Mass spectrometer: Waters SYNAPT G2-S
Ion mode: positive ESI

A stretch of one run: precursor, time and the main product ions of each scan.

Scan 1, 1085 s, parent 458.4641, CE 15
mass/charge	I
73.0446	0.02
91.0518	0.03
94.8630	0.02
119.1293	0.01
198.2215	0.03
199.2224	0.02
206.9516	0.02
212.2318	0.26
212.2363	0.13
213.2316	0.01
217.0817	0.02
248.9868	0.01
251.1331	0.01
280.3000	0.02
284.8516	0.02
304.2423	0.01
341.0051	0.01
366.3770	0.01
366.4046	0.55
366.8082	0.01
367.4081	0.08
368.3997	0.02
368.4085	0.01
371.1816	0.02
374.9688	0.01
423.3020	0.01
458.4644	1.00

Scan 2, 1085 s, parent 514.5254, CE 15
mass/charge	I
92.0487	0.02
220.0058	0.01
226.2482	0.02
239.0784	0.01
240.2649	0.21
241.1175	0.01
241.2633	0.02
241.2711	0.04
248.9050	0.09
255.0990	0.01
347.1447	0.02
350.1665	0.02
358.3475	0.01
369.0773	0.02
373.0719	0.01
375.0958	0.01
393.1031	0.01
422.4656	0.44
423.4653	0.11
424.4719	0.02
450.1926	0.01
495.9438	0.02
512.7944	0.01
514.5260	1.00

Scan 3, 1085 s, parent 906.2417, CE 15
mass/charge	I
73.0456	0.12
147.0645	0.11
148.0658	0.10
207.0295	0.38
208.0289	0.11
221.0821	0.60
222.0825	0.17
223.0770	0.07
223.0857	0.05
265.0190	0.07
266.9952	0.36
267.9948	0.06
268.9962	0.05
281.0473	0.77
282.0438	0.12
282.0551	0.07
283.0378	0.05
326.9583	0.06
327.9646	0.06
341.0137	0.88
342.0109	0.11
342.0225	0.07
343.0069	0.28
355.0650	0.96
356.0636	0.20
357.0623	0.16
357.0704	0.09
369.1150	0.07
415.0238	0.08
417.0299	0.06
429.0818	1.00
430.0820	0.27
431.0819	0.34
432.0872	0.05
438.3597	0.09
906.2399	0.68

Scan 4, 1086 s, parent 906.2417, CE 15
mass/charge	I
73.0454	0.07
106.0505	0.12
147.0635	0.22
207.0293	0.33
208.0267	0.04
209.0266	0.06
221.0807	0.72
222.0854	0.07
266.9955	0.24
281.0463	0.64
282.0458	0.17
282.0508	0.08
299.0532	0.05
326.9597	0.15
338.1205	0.04
341.0132	1.00
342.0124	0.27
343.0129	0.10
355.0629	0.89
356.0663	0.27
357.0576	0.05
357.0676	0.10
400.9786	0.07
402.9747	0.05
415.0279	0.10
429.0819	0.69
430.0702	0.06
430.0818	0.40
431.0726	0.09
431.0813	0.17
466.4803	0.08
578.1209	0.06
649.6012	0.07
815.3375	0.04
831.1273	0.07
906.2444	0.57

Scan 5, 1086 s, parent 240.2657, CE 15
mass/charge	I
83.1027	0.05
97.9899	0.06
107.0824	0.05
121.0873	0.04
129.0712	0.09
147.1679	0.05
163.0689	0.04
175.1542	0.07
176.9607	0.05
193.0122	0.05
199.1191	0.06
240.2637	1.00

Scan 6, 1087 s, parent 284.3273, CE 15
mass/charge	I
52.0119	0.04
63.0698	0.05
67.0411	0.06
76.9112	0.04
92.8809	0.06
93.9668	0.05
102.0958	0.05
104.8744	0.03
109.9892	0.04
121.0817	0.12
125.1362	0.07
149.1551	0.04
159.0214	0.09
162.8251	0.05
167.0209	0.03
167.0321	0.03
180.0795	0.06
182.9446	0.05
184.1057	0.04
185.0807	0.04
198.2204	0.08
210.0551	0.05
210.0962	0.05
210.9778	0.05
211.8990	0.06
238.1560	0.08
241.0878	0.04
242.2418	0.06
245.1474	0.06
246.1764	0.05
273.7920	0.06
275.7420	0.05
276.7762	0.10
278.1414	0.04
280.1451	0.09
284.3262	1.00

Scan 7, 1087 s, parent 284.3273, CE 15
mass/charge	I
112.0735	0.03
129.0687	0.04
149.1257	0.05
173.7845	0.05
177.1091	0.10
199.8263	0.04
200.1010	0.03
206.9161	0.03
216.1918	0.03
238.0389	0.07
253.0605	0.04
253.9490	0.04
267.9942	0.09
269.1108	0.03
269.1709	0.04
270.0045	0.07
277.2930	0.06
284.3273	1.00

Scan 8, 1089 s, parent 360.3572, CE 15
mass/charge	I
91.0532	0.11
92.0560	0.02
268.2950	0.40
269.2980	0.06
360.3566	1.00

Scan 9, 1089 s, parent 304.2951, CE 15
mass/charge	I
91.0528	0.40
92.0554	0.03
212.2337	0.53
213.2381	0.07
216.0974	0.01
266.9914	0.01
271.8534	0.01
279.1818	0.01
304.2953	1.00

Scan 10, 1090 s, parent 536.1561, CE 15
mass/charge	I
73.0459	0.11
147.0622	0.30
147.0663	0.21
148.0626	0.07
148.0715	0.07
149.0404	0.06
149.0659	0.05
189.1391	0.05
191.0879	0.04
207.0249	0.09
221.0815	0.09
227.0243	0.04
230.2434	0.06
248.9804	0.04
265.0130	0.07
281.0477	1.00
281.2562	0.04
282.0373	0.05
282.0448	0.16
282.0522	0.13
283.0464	0.36
283.1652	0.04
295.9695	0.06
326.9612	0.20
327.9650	0.14
344.9736	0.05
351.8976	0.04
355.0663	0.06
415.0308	0.11
416.0313	0.14
417.0271	0.07
418.0321	0.06
471.1702	0.05
503.0875	0.05
513.0216	0.04
517.1835	0.04

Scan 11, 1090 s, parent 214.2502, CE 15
mass/charge	I
110.0695	0.20
153.0879	0.24
159.0652	0.21
165.9433	0.18
201.0993	0.47
214.2480	1.00

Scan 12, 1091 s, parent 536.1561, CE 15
mass/charge	I
73.0468	0.03
147.0633	0.21
148.0643	0.04
149.0629	0.03
207.0282	0.13
221.0741	0.05
222.0799	0.06
223.0610	0.08
248.9820	0.04
249.9860	0.03
265.0149	0.12
266.0141	0.04
268.0148	0.03
270.0725	0.05
281.0456	1.00
282.0459	0.18
282.3033	0.03
283.0449	0.32
283.2755	0.04
306.3672	0.06
310.1339	0.05
326.9599	0.17
327.9545	0.04
341.0157	0.03
342.0127	0.04
342.0235	0.07
363.2325	0.03
393.1378	0.04
399.0012	0.07
415.0311	0.08
416.0280	0.08
445.5159	0.02
452.1150	0.04
460.8635	0.06
503.1023	0.04
505.0896	0.04

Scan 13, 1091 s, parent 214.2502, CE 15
mass/charge	I
105.0669	0.18
107.0703	0.25
135.9236	0.13
146.0709	0.11
151.0608	0.17
214.2470	1.00

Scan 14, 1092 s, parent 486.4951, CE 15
mass/charge	I
91.0528	0.03
147.0667	0.02
147.0783	0.01
166.0854	0.02
196.9031	0.01
197.1394	0.02
198.2199	0.02
212.2346	0.12
213.2381	0.02
226.2532	0.01
240.2654	0.17
243.0997	0.01
290.7041	0.01
292.9999	0.02
294.9101	0.02
304.0178	0.01
319.3133	0.01
321.1351	0.02
390.2050	0.01
393.7837	0.02
394.4293	0.24
394.4384	0.31
394.7385	0.01
395.0925	0.01
395.4412	0.18
396.4434	0.01
396.4532	0.03
399.6687	0.02
426.9908	0.01
430.9131	0.03
432.6661	0.02
449.1200	0.01
472.2276	0.01
486.4956	1.00

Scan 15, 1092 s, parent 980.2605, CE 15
mass/charge	I
147.0638	0.25
207.0285	0.25
209.0255	0.04
221.0813	0.53
222.0820	0.09
266.9951	0.06
267.9961	0.05
281.0458	1.00
282.0468	0.34
283.0489	0.14
295.0985	0.15
299.0524	0.04
326.9609	0.12
341.0136	0.85
342.0123	0.25
343.0058	0.04
343.0116	0.05
355.0659	0.50
356.0641	0.24
356.0754	0.04
357.0627	0.09
370.1220	0.05
400.9743	0.04
415.0318	0.15
416.0325	0.05
429.0823	0.58
430.0838	0.20
431.0802	0.07
432.0826	0.07
474.9991	0.06
503.0959	0.19
504.0965	0.10
505.0980	0.08
773.9703	0.04
837.5820	0.04
980.2593	0.39

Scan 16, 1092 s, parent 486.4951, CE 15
mass/charge	I
138.1278	0.02
147.8690	0.03
149.1979	0.03
182.0264	0.03
198.2202	0.06
212.2313	0.11
212.2393	0.05
212.9031	0.03
213.2339	0.06
213.2410	0.02
240.2620	0.09
240.2728	0.02
241.2722	0.03
243.7784	0.03
290.2853	0.03
307.1325	0.02
326.1172	0.02
372.1001	0.02
384.9342	0.02
384.9578	0.02
385.4105	0.02
389.1020	0.02
391.2029	0.02
393.3798	0.02
394.4341	0.46
394.4648	0.03
395.4377	0.28
395.9897	0.04
400.9766	0.04
401.9755	0.03
402.9796	0.06
403.7695	0.03
419.1237	0.04
453.1656	0.02
484.9836	0.02
486.4929	1.00

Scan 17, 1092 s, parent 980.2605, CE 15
mass/charge	I
73.0452	0.09
147.0644	0.12
149.0447	0.03
207.0290	0.31
208.0258	0.03
208.0338	0.03
209.0093	0.03
221.0825	0.45
222.0833	0.08
223.0745	0.04
266.9950	0.15
281.0463	1.00
282.0485	0.10
283.0475	0.07
295.1029	0.05
325.9734	0.03
325.9831	0.03
326.9600	0.09
341.0122	0.39
342.0134	0.16
355.0642	0.57
356.0671	0.12
359.0222	0.03
415.0244	0.06
415.0340	0.12
419.5127	0.05
429.0822	0.47
430.0834	0.23
431.0816	0.16
503.1005	0.28
504.0988	0.10
504.1100	0.03
576.1362	0.03
772.6039	0.04
964.2480	0.05
980.2671	0.43

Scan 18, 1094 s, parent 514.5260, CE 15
mass/charge	I
58.0650	0.01
91.0520	0.05
123.9436	0.02
226.2412	0.01
226.2513	0.04
240.2649	0.27
241.1436	0.02
241.2672	0.03
242.2723	0.01
254.2767	0.02
268.2952	0.02
303.2305	0.01
318.3123	0.01
352.3489	0.01
360.2057	0.01
386.3808	0.01
398.7007	0.02
422.4642	0.56
422.9156	0.01
423.4693	0.20
450.1991	0.01
452.8874	0.01
467.5677	0.02
492.6733	0.02
504.4343	0.02
514.5273	1.00

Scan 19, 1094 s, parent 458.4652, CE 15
mass/charge	I
58.0646	0.02
91.0531	0.05
113.8972	0.01
132.0809	0.02
198.2126	0.02
198.2178	0.05
200.2246	0.01
203.0827	0.05
212.2361	0.18
213.2321	0.01
213.2372	0.02
292.8571	0.03
339.7618	0.02
366.4029	0.64
367.0985	0.02
367.4066	0.16
367.4146	0.05
368.4032	0.05
400.9856	0.02
402.3205	0.03
415.2473	0.02
458.4628	1.00

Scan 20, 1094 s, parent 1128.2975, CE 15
mass/charge	I
73.0456	0.18
147.0632	0.04
207.0278	0.26
208.0284	0.11
221.0799	0.48
221.0858	0.16
222.0804	0.12
266.9939	0.09
267.9910	0.04
281.0469	0.66
282.0439	0.13
341.0113	0.39
343.0086	0.08
355.0642	1.00
355.9135	0.06
356.0619	0.33
357.0626	0.06
369.1125	0.04
415.0302	0.14
416.0295	0.04
429.0732	0.15
429.0826	0.45
430.0812	0.26
430.0928	0.10
431.0765	0.05
431.0918	0.06
432.0802	0.04
491.0480	0.04
503.0982	0.06
504.1004	0.06
619.4586	0.04
839.0153	0.32
839.8030	0.38
847.9633	0.05
973.2793	0.05
1128.3030	0.45

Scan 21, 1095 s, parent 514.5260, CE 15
mass/charge	I
91.0533	0.03
212.2305	0.01
213.2379	0.01
226.2496	0.03
240.2642	0.25
241.2694	0.07
243.2732	0.01
283.3196	0.01
284.1567	0.01
306.1294	0.01
344.3615	0.01
359.3585	0.02
384.1564	0.02
409.9037	0.01
422.4644	0.48
423.4688	0.15
424.4662	0.05
426.1879	0.02
449.1938	0.01
456.0875	0.01
463.2286	0.02
514.5266	1.00

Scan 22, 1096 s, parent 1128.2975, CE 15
mass/charge	I
73.0451	0.11
147.0634	0.18
207.0274	0.11
208.0264	0.09
221.0810	0.62
222.0770	0.05
222.0849	0.08
223.0792	0.07
267.9931	0.07
281.0471	0.72
282.0505	0.09
295.0987	0.19
326.9645	0.06
341.0111	0.52
341.0189	0.25
342.0124	0.16
343.0078	0.07
355.0616	1.00
356.0592	0.12
356.0690	0.12
357.0627	0.12
359.0228	0.08
367.9308	0.05
370.1236	0.06
402.9706	0.05
415.0251	0.08
429.0798	0.81
430.0809	0.20
431.0716	0.07
431.0808	0.07
503.0980	0.08
504.1031	0.11
505.0972	0.06
659.3617	0.06
1113.2753	0.05
1128.2959	0.55

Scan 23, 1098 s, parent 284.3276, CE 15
mass/charge	I
53.9176	0.02
53.9770	0.04
73.0835	0.02
73.9383	0.02
77.1035	0.02
78.0499	0.03
79.8753	0.02
89.0340	0.03
91.9983	0.02
92.0498	0.02
103.9283	0.02
113.0552	0.02
127.9300	0.02
131.0823	0.04
140.1192	0.02
149.8739	0.02
154.1776	0.04
161.0341	0.02
163.1806	0.02
171.9522	0.03
179.0425	0.03
180.9946	0.02
181.0251	0.04
188.0586	0.02
202.2563	0.03
203.1143	0.02
209.2511	0.03
211.0856	0.08
227.1061	0.02
237.9571	0.02
258.7654	0.02
268.1628	0.02
269.1002	0.03
271.1295	0.04
276.8891	0.02
284.3259	1.00

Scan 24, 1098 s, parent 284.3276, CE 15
mass/charge	I
60.9435	0.02
124.0870	0.06
149.9452	0.03
152.1785	0.06
170.1120	0.03
178.9797	0.02
180.1002	0.04
181.0751	0.08
187.9731	0.03
192.1720	0.04
195.1448	0.03
210.0285	0.03
210.0903	0.08
218.1149	0.02
222.9346	0.05
233.2033	0.03
243.1945	0.04
245.1348	0.04
265.0175	0.03
268.0002	0.04
269.2384	0.03
271.1151	0.05
277.2529	0.03
284.3288	1.00

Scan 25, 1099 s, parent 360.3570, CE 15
mass/charge	I
91.0539	0.14
92.0582	0.02
179.0956	0.06
232.2941	0.01
268.2955	0.40
269.2971	0.07
360.3571	1.00

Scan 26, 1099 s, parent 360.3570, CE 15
mass/charge	I
58.0637	0.01
91.0534	0.10
92.0548	0.01
268.2955	0.36
269.2996	0.05
360.3567	1.00

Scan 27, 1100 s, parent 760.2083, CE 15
mass/charge	I
147.0624	0.21
147.0697	0.06
148.0671	0.10
149.0457	0.06
207.0304	0.18
209.0293	0.11
221.0798	0.38
223.0764	0.07
266.9964	0.11
281.0471	1.00
282.0473	0.45
283.0440	0.40
326.9615	0.13
327.9560	0.07
340.0356	0.06
341.0139	0.41
342.0131	0.32
343.0083	0.16
355.0674	0.14
356.0549	0.07
356.0624	0.14
357.0648	0.13
401.9847	0.08
415.0297	0.21
416.0273	0.06
417.0244	0.06
429.0843	0.10
430.0811	0.12
431.0785	0.12
431.0910	0.07
432.0768	0.06
503.0963	0.11
504.1002	0.14
505.0948	0.07
506.0979	0.11
760.2043	0.53

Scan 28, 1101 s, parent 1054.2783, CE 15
mass/charge	I
73.0464	0.10
116.9264	0.04
147.0633	0.17
207.0312	0.24
221.0820	0.61
222.0792	0.09
255.2274	0.05
264.9666	0.04
266.9956	0.10
281.0461	0.75
282.0466	0.21
283.0465	0.04
324.9792	0.04
326.9652	0.08
341.0125	0.51
342.0143	0.12
355.0633	1.00
356.0591	0.05
356.0683	0.16
357.0595	0.11
357.0652	0.05
415.0297	0.09
416.0316	0.07
429.0811	0.27
430.0845	0.10
431.0875	0.05
438.1021	0.04
457.3623	0.05
463.9533	0.05
503.0963	0.18
503.1059	0.08
620.7319	0.04
886.3135	0.04
1011.5988	0.06
1039.2513	0.04
1054.2783	0.51

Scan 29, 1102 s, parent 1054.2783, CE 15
mass/charge	I
73.0463	0.05
147.0620	0.13
207.0262	0.21
207.0312	0.08
221.0805	0.51
221.0858	0.23
222.0816	0.07
223.0772	0.10
266.9893	0.09
281.0461	0.78
281.0536	0.20
282.0470	0.21
283.0436	0.05
283.0511	0.07
295.1012	0.07
296.0962	0.07
326.9598	0.15
341.0108	0.56
342.0130	0.15
343.0113	0.09
355.0646	1.00
356.0670	0.26
357.0612	0.17
369.1181	0.05
400.9790	0.10
415.0273	0.19
416.0264	0.12
429.0830	0.13
430.0694	0.05
430.0787	0.09
431.0894	0.05
452.1641	0.05
503.0950	0.11
505.0129	0.07
577.1041	0.08
1054.2834	0.38

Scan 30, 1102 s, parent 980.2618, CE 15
mass/charge	I
73.0467	0.08
147.0640	0.10
207.0299	0.14
208.0294	0.08
221.0806	0.46
222.0819	0.05
266.9983	0.07
267.9963	0.06
269.7964	0.10
281.0458	1.00
282.0469	0.24
283.0427	0.19
324.9785	0.06
326.9616	0.10
327.9617	0.06
341.0139	0.65
342.0128	0.14
343.0059	0.07
355.0573	0.14
355.0663	0.61
356.0654	0.11
357.0573	0.08
357.0681	0.07
400.9765	0.13
415.0275	0.20
416.0306	0.06
429.0815	0.58
429.9803	0.08
430.0836	0.34
431.0765	0.09
431.0841	0.07
503.0981	0.27
504.0988	0.06
505.0934	0.13
538.2806	0.08
980.2639	0.42

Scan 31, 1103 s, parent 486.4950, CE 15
mass/charge	I
91.0533	0.03
100.1091	0.01
169.0509	0.01
187.0574	0.02
188.0340	0.01
198.2118	0.01
198.2207	0.02
209.1184	0.01
212.2343	0.09
226.2523	0.01
236.1472	0.02
238.2465	0.01
240.2645	0.09
244.1753	0.06
290.2817	0.01
317.3148	0.02
321.9412	0.02
330.3086	0.01
333.1551	0.01
335.2245	0.02
344.1286	0.03
355.3252	0.01
360.3270	0.02
380.1924	0.03
394.4356	0.26
395.0707	0.02
395.4387	0.15
396.4369	0.02
396.4466	0.01
400.9783	0.02
407.0542	0.03
421.0611	0.01
424.1703	0.02
444.1130	0.01
446.0450	0.02
486.4955	1.00

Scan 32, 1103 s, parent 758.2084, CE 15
mass/charge	I
73.0460	0.09
147.0638	0.22
148.0636	0.03
149.0422	0.05
207.0308	0.13
208.0284	0.03
221.0809	0.19
222.0831	0.06
225.0390	0.06
266.9921	0.08
281.0469	1.00
282.0475	0.22
283.0438	0.13
284.8705	0.03
295.0962	0.02
299.0591	0.02
324.9774	0.04
326.9600	0.11
341.0125	0.46
342.0136	0.10
343.0073	0.14
355.0636	0.14
356.0651	0.06
357.0611	0.04
359.0241	0.05
415.0268	0.10
416.0263	0.04
417.0285	0.05
429.0808	0.17
430.0806	0.05
431.0802	0.03
503.0972	0.10
503.1092	0.03
504.1029	0.09
505.0982	0.03
758.2060	0.28

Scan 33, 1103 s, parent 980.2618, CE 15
mass/charge	I
73.0478	0.06
147.0628	0.21
149.0466	0.07
207.0285	0.26
209.0294	0.04
221.0811	0.72
222.0817	0.12
223.0831	0.05
225.0375	0.05
266.9976	0.18
281.0472	1.00
282.0467	0.21
283.0440	0.14
295.0989	0.09
324.9778	0.05
326.9591	0.11
341.0122	0.60
342.0099	0.31
343.0092	0.06
355.0641	0.62
356.0666	0.19
357.0639	0.07
369.1149	0.04
400.9747	0.04
415.0297	0.11
416.0297	0.05
417.0400	0.04
429.0822	0.53
430.0803	0.28
503.0965	0.20
504.1034	0.12
505.0988	0.08
888.4196	0.05
964.2343	0.06
980.2498	0.14
980.2701	0.33

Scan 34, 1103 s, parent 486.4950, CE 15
mass/charge	I
91.0533	0.04
133.0974	0.02
168.8026	0.01
176.0315	0.01
177.1220	0.02
183.1088	0.04
195.9412	0.02
198.2147	0.02
207.0305	0.02
212.2353	0.11
213.2330	0.02
226.2529	0.05
238.2504	0.02
240.2642	0.12
241.2635	0.02
241.2694	0.02
247.0377	0.02
282.3096	0.04
288.1134	0.03
306.1299	0.02
330.3048	0.04
334.1389	0.02
349.1285	0.02
355.6592	0.02
355.8117	0.02
394.4299	0.49
394.4377	0.33
395.2412	0.02
395.4378	0.27
400.0510	0.02
428.2808	0.02
441.1347	0.02
465.0165	0.07
471.8346	0.02
486.4969	1.00

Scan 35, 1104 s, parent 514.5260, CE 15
mass/charge	I
83.0489	0.01
91.0535	0.03
112.0888	0.02
212.2338	0.01
226.2508	0.02
228.2644	0.01
240.2654	0.31
241.2495	0.01
241.2718	0.02
269.2967	0.01
296.3195	0.01
303.8882	0.01
326.9607	0.01
346.1387	0.02
348.1603	0.01
350.1000	0.01
373.1698	0.01
389.9459	0.02
415.3221	0.01
422.4645	0.51
422.7210	0.02
423.4567	0.03
423.4676	0.16
424.4493	0.02
424.4704	0.03
443.3447	0.03
461.9255	0.01
507.2679	0.01
514.5252	1.00

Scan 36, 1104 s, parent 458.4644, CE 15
mass/charge	I
91.0535	0.06
107.0861	0.04
135.0815	0.02
158.1019	0.04
163.0596	0.01
187.0857	0.02
198.0272	0.02
198.2203	0.07
212.2337	0.32
213.2337	0.03
213.2397	0.06
214.2395	0.02
243.0371	0.01
246.1460	0.03
273.1983	0.02
284.1371	0.01
310.7021	0.02
314.1031	0.02
349.9963	0.01
354.4112	0.02
354.9002	0.01
361.1602	0.01
366.3943	0.10
366.4038	0.51
366.4264	0.01
367.1140	0.03
367.4087	0.25
368.4102	0.03
370.8983	0.01
387.2694	0.02
403.0016	0.02
415.6788	0.01
428.2768	0.01
428.3941	0.02
429.3617	0.03
458.4651	1.00

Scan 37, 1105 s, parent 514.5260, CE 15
mass/charge	I
58.0659	0.01
91.0524	0.05
133.8220	0.02
226.2501	0.04
240.2647	0.24
241.2679	0.08
301.7090	0.01
347.1469	0.01
357.1321	0.01
370.3032	0.02
383.2362	0.01
422.4657	0.52
423.4690	0.15
424.4706	0.03
478.5127	0.01
481.4502	0.01
514.5261	1.00

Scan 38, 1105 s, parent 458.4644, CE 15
mass/charge	I
58.0650	0.03
71.9977	0.01
91.0535	0.04
147.0638	0.02
172.0871	0.02
198.2184	0.02
212.2332	0.27
220.1321	0.02
234.8324	0.02
255.2257	0.01
270.3239	0.02
271.1148	0.02
302.0744	0.01
309.1670	0.01
309.9758	0.02
366.4037	0.53
367.4053	0.08
367.4188	0.02
368.4061	0.03
385.1373	0.02
397.8925	0.01
399.2365	0.02
408.3040	0.02
441.1771	0.02
443.3555	0.01
444.1936	0.02
458.4638	1.00

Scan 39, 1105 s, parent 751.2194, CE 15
mass/charge	I
61.0759	0.53
117.1149	0.51
125.8315	0.37
151.0703	0.36
156.1295	0.74
169.1411	0.40
206.8695	0.48
210.1156	0.42
271.7763	0.72
292.9531	0.73
323.0999	0.36
323.7940	0.57
344.9831	0.37
374.3096	0.35
387.1026	0.42
403.3348	1.00
413.0893	0.48
446.1982	0.37
504.5453	0.99
527.9400	0.36
535.7223	0.36
548.5256	0.38
555.3986	0.47
583.8009	0.41
584.2347	0.42
589.6024	0.80
640.4875	0.58
643.1430	0.42
646.3610	0.51
656.9226	0.38
696.3531	0.80
720.8687	0.64
726.8967	0.37
741.8579	0.44
745.0744	0.38
745.1281	0.68

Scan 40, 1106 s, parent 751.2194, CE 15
mass/charge	I
107.0453	0.05
169.2004	0.03
206.8401	0.04
230.9122	0.03
276.0996	0.04
283.2567	0.03
323.0794	0.11
335.0958	0.03
344.2385	0.04
356.6737	0.06
358.6553	0.03
375.7233	1.00
375.7498	0.03
387.1256	0.05
396.2813	0.03
398.6642	0.03
403.1060	0.06
407.0164	0.06
422.1565	0.07
456.3839	0.09
519.8958	0.03
537.9302	0.03
541.5810	0.05
557.1288	0.03
578.4272	0.07
634.1970	0.04
658.8307	0.11
687.7396	0.13
699.2905	0.08
699.3887	0.06
718.4525	0.04
720.2565	0.04
726.1411	0.06
735.5006	0.04
749.5137	0.04
751.2227	0.19
